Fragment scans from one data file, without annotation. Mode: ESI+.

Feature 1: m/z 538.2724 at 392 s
81.071 34
97.029 37
176.071 52
177.127 62
322.107 95
386.216 40
425.238 55
448.237 50
448.740 32
457.243 62
486.227 38
504.234 69
506.264 100
529.264 31

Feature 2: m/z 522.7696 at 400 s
522.770 100

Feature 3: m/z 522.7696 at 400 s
85.029 73
91.040 51
97.029 47
105.071 30
237.229 27
322.107 57
418.741 86
441.742 100
504.237 35

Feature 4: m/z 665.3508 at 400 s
665.351 100

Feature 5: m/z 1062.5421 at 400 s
1062.542 100

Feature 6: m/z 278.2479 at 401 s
278.248 100

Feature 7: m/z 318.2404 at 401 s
318.240 100

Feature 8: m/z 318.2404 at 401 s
60.045 13
77.927 2
282.277 4
300.289 4
318.240 100

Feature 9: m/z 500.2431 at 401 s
500.243 100

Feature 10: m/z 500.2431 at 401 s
174.054 4
176.071 100
188.071 5
289.922 4
292.095 5
322.107 74
323.116 4
500.243 59

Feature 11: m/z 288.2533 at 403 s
288.253 100

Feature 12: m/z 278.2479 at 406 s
278.248 100

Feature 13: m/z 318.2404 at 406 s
318.240 100

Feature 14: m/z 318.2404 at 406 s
74.517 1
96.836 2
101.581 1
158.331 1
159.676 1
169.248 1
295.776 1
318.240 100

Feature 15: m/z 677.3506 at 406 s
677.351 100

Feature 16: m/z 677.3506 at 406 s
85.029 9
93.070 13
219.166 8
246.804 8
453.211 20
465.213 12
677.352 100

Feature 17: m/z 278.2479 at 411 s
278.248 100

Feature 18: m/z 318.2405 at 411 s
318.240 100

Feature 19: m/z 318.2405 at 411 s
83.072 2
95.972 2
101.972 2
206.115 3
242.796 2
318.240 100

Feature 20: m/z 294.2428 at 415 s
294.243 100

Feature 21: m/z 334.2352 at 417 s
334.235 100

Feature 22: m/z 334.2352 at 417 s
58.082 8
146.093 8
246.145 100
334.235 83

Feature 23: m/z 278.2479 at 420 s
278.248 100

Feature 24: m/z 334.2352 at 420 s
334.235 100

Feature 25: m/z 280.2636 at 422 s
280.263 100

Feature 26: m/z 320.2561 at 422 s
320.256 100

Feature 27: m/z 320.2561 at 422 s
51.924 2
64.060 2
188.024 2
292.096 8
320.256 100

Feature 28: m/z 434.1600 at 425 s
434.160 100

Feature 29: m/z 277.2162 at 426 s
277.216 100

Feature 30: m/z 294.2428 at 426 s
294.243 100

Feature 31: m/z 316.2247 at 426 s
316.225 100

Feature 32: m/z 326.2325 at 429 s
326.233 100

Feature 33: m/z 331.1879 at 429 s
331.188 100

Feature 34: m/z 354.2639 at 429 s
354.264 100

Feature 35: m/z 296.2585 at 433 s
296.258 100

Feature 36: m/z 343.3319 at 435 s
343.332 100

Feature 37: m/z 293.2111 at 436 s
293.211 100

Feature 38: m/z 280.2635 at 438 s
280.264 100

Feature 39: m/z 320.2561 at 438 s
320.256 100

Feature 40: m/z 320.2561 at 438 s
50.070 1
76.926 1
170.133 1
292.097 1
320.256 100

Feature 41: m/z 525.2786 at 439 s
525.279 100

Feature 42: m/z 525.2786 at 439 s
86.097 20
125.000 10
174.054 4
176.071 5
184.073 100
320.091 4
322.107 8
502.272 9
525.277 9

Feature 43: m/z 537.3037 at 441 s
537.304 100

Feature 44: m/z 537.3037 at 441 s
81.101 2
94.858 2
136.180 2
230.934 2
537.304 100

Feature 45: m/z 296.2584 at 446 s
296.258 100

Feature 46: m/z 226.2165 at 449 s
226.217 100

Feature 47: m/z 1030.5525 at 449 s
1030.553 100

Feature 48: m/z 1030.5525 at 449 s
292.097 6
320.092 100
321.100 8
322.108 4
868.494 4
1030.552 36

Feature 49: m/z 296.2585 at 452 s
296.259 100

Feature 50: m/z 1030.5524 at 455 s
1030.553 100

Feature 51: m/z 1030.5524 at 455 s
292.096 4
320.091 100
321.099 10
322.107 5
534.248 3
868.501 8
1030.552 63

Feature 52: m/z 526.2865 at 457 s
526.286 100

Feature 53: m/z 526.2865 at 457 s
86.097 18
125.000 9
176.070 5
184.073 100
322.108 10
503.283 13
526.286 16

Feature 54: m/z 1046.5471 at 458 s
1046.547 100

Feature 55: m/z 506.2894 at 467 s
506.289 100

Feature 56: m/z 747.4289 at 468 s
747.429 100

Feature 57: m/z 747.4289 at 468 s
78.955 19
87.119 24
155.117 17
160.869 22
185.062 17
747.427 100

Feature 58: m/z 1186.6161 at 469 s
1186.616 100

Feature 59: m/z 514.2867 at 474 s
514.287 100

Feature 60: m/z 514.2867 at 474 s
86.097 18
125.000 10
176.071 4
184.073 100
320.092 3
322.108 9
491.284 11
491.786 4
514.287 11

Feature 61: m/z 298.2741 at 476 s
298.274 100

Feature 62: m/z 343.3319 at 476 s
343.332 100

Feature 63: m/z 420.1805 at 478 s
420.181 100

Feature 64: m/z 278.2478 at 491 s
278.248 100

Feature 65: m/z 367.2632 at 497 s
367.263 100

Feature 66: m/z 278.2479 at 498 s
278.248 100

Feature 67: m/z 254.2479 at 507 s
254.248 100

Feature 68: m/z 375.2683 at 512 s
375.268 100

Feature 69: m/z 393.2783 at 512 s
393.278 100

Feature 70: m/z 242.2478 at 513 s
242.248 100

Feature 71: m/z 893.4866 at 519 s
893.487 100

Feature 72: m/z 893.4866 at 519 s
63.017 10
93.985 10
122.866 10
316.657 12
477.327 14
519.286 12
819.131 13
893.488 100

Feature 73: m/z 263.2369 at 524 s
263.237 100

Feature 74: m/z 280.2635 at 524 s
280.264 100

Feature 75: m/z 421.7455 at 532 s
421.746 100

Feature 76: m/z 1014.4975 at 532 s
1014.498 100

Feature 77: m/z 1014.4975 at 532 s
173.059 4
174.055 7
176.071 27
320.092 5
322.107 100
346.106 3
486.228 10
504.237 5
640.229 4
796.479 24
814.491 11
842.479 5
968.493 34
1014.501 32

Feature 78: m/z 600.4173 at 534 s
599.410 23
600.417 100

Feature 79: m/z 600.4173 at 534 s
95.086 51
107.086 86
119.086 62
151.075 52
157.101 36
159.117 41
161.096 40
175.112 45
197.133 41
221.153 89
303.192 43
352.239 100
365.248 38
520.357 39

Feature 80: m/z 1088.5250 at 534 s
1088.525 100

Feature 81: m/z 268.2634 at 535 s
268.263 100

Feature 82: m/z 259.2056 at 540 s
259.206 100

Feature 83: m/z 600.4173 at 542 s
599.409 18
600.417 100

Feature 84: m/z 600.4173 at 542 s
67.055 56
81.070 53
93.070 51
105.070 88
107.086 100
119.086 78
143.086 54
145.101 58
157.102 85
161.095 60
183.116 82
221.133 53
365.251 53
600.412 55

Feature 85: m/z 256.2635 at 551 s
256.264 100

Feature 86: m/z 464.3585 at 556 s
464.359 100

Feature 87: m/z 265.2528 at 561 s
265.253 100

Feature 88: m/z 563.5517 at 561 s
563.552 100

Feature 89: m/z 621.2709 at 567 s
620.264 1
621.271 100

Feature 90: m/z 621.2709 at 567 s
69.027 4
69.031 4
83.960 1
114.851 2
120.846 1
346.230 2
419.223 3
446.212 2
447.216 3
475.220 2
533.256 5
561.252 10
621.271 100

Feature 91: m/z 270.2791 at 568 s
270.279 100
